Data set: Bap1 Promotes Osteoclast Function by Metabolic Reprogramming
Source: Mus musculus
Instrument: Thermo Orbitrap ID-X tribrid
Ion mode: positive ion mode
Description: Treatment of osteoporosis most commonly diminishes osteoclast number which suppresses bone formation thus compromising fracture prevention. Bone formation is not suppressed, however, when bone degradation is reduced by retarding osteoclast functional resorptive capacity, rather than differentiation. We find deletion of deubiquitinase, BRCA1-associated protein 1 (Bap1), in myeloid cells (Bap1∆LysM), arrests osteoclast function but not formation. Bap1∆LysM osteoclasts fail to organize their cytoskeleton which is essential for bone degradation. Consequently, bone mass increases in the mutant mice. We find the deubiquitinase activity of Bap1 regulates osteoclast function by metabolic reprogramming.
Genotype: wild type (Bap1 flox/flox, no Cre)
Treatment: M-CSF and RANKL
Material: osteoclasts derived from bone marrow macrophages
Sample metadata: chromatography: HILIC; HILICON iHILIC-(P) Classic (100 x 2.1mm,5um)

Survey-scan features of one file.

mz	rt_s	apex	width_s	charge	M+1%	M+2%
431.225	141	2.9e4	47	-	-	-
255.109	141	2.8e4	22	-	-	-
375.187	141	2.7e4	53	-	-	-
111.080	141	2.2e4	22	-	-	-
74.060	141	1.9e4	21	-	-	-
365.207	141	1.8e4	12	-	-	-
246.109	141	1.7e4	14	-	-	-
472.349	141	1.5e4	12	-	-	-
470.235	141	1.4e4	28	-	-	-
212.128	141	1.4e4	9	-	-	-
99.055	142	7.2e4	99	-	-	-
377.146	142	6.1e4	17	-	-	-
97.076	142	5.5e4	19	-	-	-
429.318	142	4.7e4	21	-	-	-
290.123	142	4.1e4	12	-	-	-
244.154	142	3.7e4	14	-	-	-
198.149	142	3.3e4	116	-	-	-
212.078	142	2.2e4	9	-	-	-
121.101	142	1.9e4	64	-	-	-
558.288	142	1.7e4	14	-	-	-
387.297	144	1.7e5	19	-	-	-
90.091	144	3.9e4	58	-	-	-
491.246	144	2.3e4	28	-	-	-
429.234	144	2.1e4	14	-	-	-
438.235	144	1.9e4	66	-	-	-
320.207	144	1.3e4	12	-	-	-
176.093	146	6.7e4	112	-	-	-
310.140	146	6.5e4	26	-	-	-
133.063	146	4.2e4	36	-	-	-
104.107	146	2.7e4	10	-	-	-
131.118	146	2.6e4	45	-	-	-
258.279	146	2.3e4	10	-	-	-
394.180	146	1.5e4	22	-	-	-
109.101	146	1.5e4	22	-	-	-
276.196	146	1.3e4	16	-	-	-
268.097	148	2.4e5	14	-	-	-
479.192	148	2.0e5	15	1	20	-
266.139	148	9.5e4	16	-	-	-
215.139	148	6.1e4	22	-	-	-
371.081	148	3.7e4	15	-	-	-
107.060	148	2.4e4	66	-	-	-
99.044	148	1.7e4	16	-	-	-
123.067	148	1.5e4	19	-	-	-
372.078	149	1.4e5	14	-	-	-
67.026	149	7.2e4	14	-	-	-
244.129	149	6.4e4	19	-	-	-
97.065	149	4.0e4	46	-	-	-
388.300	149	3.7e4	14	-	-	-
294.100	149	3.6e4	15	-	-	-
233.915	149	3.6e4	68	-	-	-
258.109	149	3.1e4	15	-	-	-
143.082	149	3.0e4	41	-	-	-
461.181	149	2.7e4	10	-	-	-
111.055	149	2.7e4	50	-	-	-
126.055	149	2.1e4	24	-	-	-
481.259	149	1.9e4	17	-	-	-
318.191	149	1.6e4	17	-	-	-
105.070	149	1.5e4	14	-	-	-
96.044	149	1.5e4	22	-	-	-
468.066	149	1.3e4	14	-	-	-
268.095	151	1.8e5	10	-	-	-
268.115	151	1.5e5	15	1	7	41
91.029	151	1.2e5	107	-	-	-
67.025	151	5.9e4	15	-	-	-
112.051	151	4.4e4	17	-	-	-
165.113	151	4.3e4	122	-	-	-
268.120	151	4.0e4	15	-	-	-
520.350	151	3.7e4	19	-	-	-
122.071	151	3.5e4	74	-	-	-
268.088	151	3.2e4	12	-	-	-
330.026	151	2.6e4	15	-	-	-
390.088	151	2.2e4	17	-	-	-
222.149	151	2.1e4	67	-	-	-
146.081	151	1.3e4	26	-	-	-
268.095	153	1.6e5	17	-	-	-
137.059	153	1.4e5	15	-	-	-
173.478	153	1.3e5	14	-	-	-
119.035	153	9.5e4	12	-	-	-
136.059	153	7.0e4	10	-	-	-
432.209	153	3.8e4	36	-	-	-
268.122	153	3.7e4	12	-	-	-
499.251	153	2.7e4	22	-	-	-
134.071	153	2.4e4	36	-	-	-
153.091	153	2.2e4	14	-	-	-
122.098	153	1.9e4	15	-	-	-
383.218	153	1.8e4	21	-	-	-
174.077	153	1.7e4	43	-	-	-
129.066	153	1.4e4	15	-	-	-
136.065	154	7.8e4	10	-	-	-
132.102	154	5.1e4	33	-	-	-
235.913	154	2.8e4	48	-	-	-
114.091	154	1.9e4	61	-	-	-
150.113	156	1.8e5	14	-	-	-
368.137	156	6.5e4	9	-	-	-
125.107	156	2.3e4	40	-	-	-
127.087	156	2.0e4	28	-	-	-
185.092	156	1.9e4	48	-	-	-
510.267	156	1.8e4	12	-	-	-
110.060	156	1.7e4	19	-	-	-
99.075	156	1.3e4	14	-	-	-
571.393	156	1.2e4	56	-	-	-
227.125	158	9.3e4	9	-	-	-
137.045	158	9.0e4	9	-	-	-
247.167	158	8.3e4	121	-	-	-
136.067	158	3.2e4	21	-	-	-
525.256	158	3.1e4	12	-	-	-
833.470	158	3.0e4	22	-	-	-
142.061	158	1.5e4	21	-	-	-
139.095	158	1.4e4	35	-	-	-
602.315	158	1.2e4	24	-	-	-
126.066	160	1.8e5	7	-	-	-
115.063	160	5.7e4	12	-	-	-
355.172	160	4.2e4	16	-	-	-
325.154	160	2.1e4	9	-	-	-
548.356	160	1.8e4	38	-	-	-
427.238	160	1.3e4	19	-	-	-
209.103	161	1.0e5	16	-	-	-
114.069	161	5.7e4	14	-	-	-
101.071	161	4.5e4	69	-	-	-
133.063	161	4.0e4	61	-	-	-
810.600	161	3.2e4	12	-	-	-
114.070	161	2.5e4	10	-	-	-
332.331	161	2.2e4	23	-	-	-
809.589	161	1.8e4	12	-	-	-
840.519	161	1.7e4	30	-	-	-
95.086	161	1.6e4	54	-	-	-
123.067	161	1.5e4	37	-	-	-
108.056	161	1.4e4	16	-	-	-
521.236	161	1.3e4	7	-	-	-
173.128	161	1.2e4	9	-	-	-
255.159	161	1.0e4	44	-	-	-
262.165	161	1.0e4	28	-	-	-
208.108	161	9.0e3	31	-	-	-
146.118	163	1.8e5	14	-	-	-
242.114	163	3.6e4	12	-	-	-
358.197	163	1.7e4	23	-	-	-
320.207	163	1.1e4	40	-	-	-
124.087	165	2.4e5	16	-	-	-
207.124	165	9.1e4	72	-	-	-
520.190	165	7.4e4	12	-	-	-
85.076	165	3.9e4	24	-	-	-
526.262	165	3.1e4	16	-	-	-
298.097	165	2.3e4	28	-	-	-
181.122	165	2.2e4	47	-	-	-
311.185	165	1.4e4	31	-	-	-
304.170	165	1.3e4	26	-	-	-
388.148	165	1.3e4	10	-	-	-
412.254	165	1.3e4	19	-	-	-
583.418	165	1.2e4	19	-	-	-
189.123	165	1.0e4	21	-	-	-
275.075	166	5.0e4	14	-	-	-
130.159	166	3.0e4	122	-	-	-
137.050	166	3.0e4	10	-	-	-
432.238	166	2.9e4	42	-	-	-
617.402	166	2.5e4	24	-	-	-
645.411	166	2.1e4	9	-	-	-
88.076	166	1.5e4	36	-	-	-
149.082	166	1.4e4	28	-	-	-
335.138	166	1.4e4	31	-	-	-
74.060	166	1.2e4	28	-	-	-
213.148	166	1.1e4	12	-	-	-
144.066	166	1.1e4	26	-	-	-
316.170	166	8.8e3	23	-	-	-
178.123	166	8.8e3	7	-	-	-
253.093	168	7.1e4	16	-	-	-
296.258	168	5.6e4	9	-	-	-
119.035	168	4.3e4	17	-	-	-
138.043	168	4.1e4	16	-	-	-
124.076	168	3.7e4	109	-	-	-
352.233	168	2.3e4	54	-	-	-
110.035	168	2.0e4	16	-	-	-
382.244	168	1.9e4	57	-	-	-
505.179	168	1.8e4	9	-	-	-
386.254	168	1.7e4	7	-	-	-
155.107	168	1.3e4	47	-	-	-
338.218	168	1.2e4	28	-	-	-
248.170	168	1.1e4	33	-	-	-
150.091	168	1.0e4	17	-	-	-
571.266	168	8.7e3	21	-	-	-
166.072	170	3.3e4	10	-	-	-
314.092	170	3.2e4	16	-	-	-
111.080	170	2.4e4	17	-	-	-
225.135	170	1.6e4	69	-	-	-
510.231	170	1.5e4	10	-	-	-
139.087	170	1.3e4	54	-	-	-
468.245	170	9.9e3	30	-	-	-
139.112	170	8.9e3	12	-	-	-
158.118	172	4.3e4	14	-	-	-
276.181	172	2.7e4	17	-	-	-
137.082	172	2.2e4	80	-	-	-
113.060	172	1.5e4	52	-	-	-
487.368	172	1.5e4	28	-	-	-
267.159	172	1.3e4	33	-	-	-
153.091	172	1.2e4	35	-	-	-
209.154	172	9.1e3	14	-	-	-
126.066	173	1.2e5	9	-	-	-
269.197	173	5.7e4	19	-	-	-
99.044	173	1.8e4	38	-	-	-
142.086	173	1.4e4	19	-	-	-
415.303	173	1.3e4	21	-	-	-
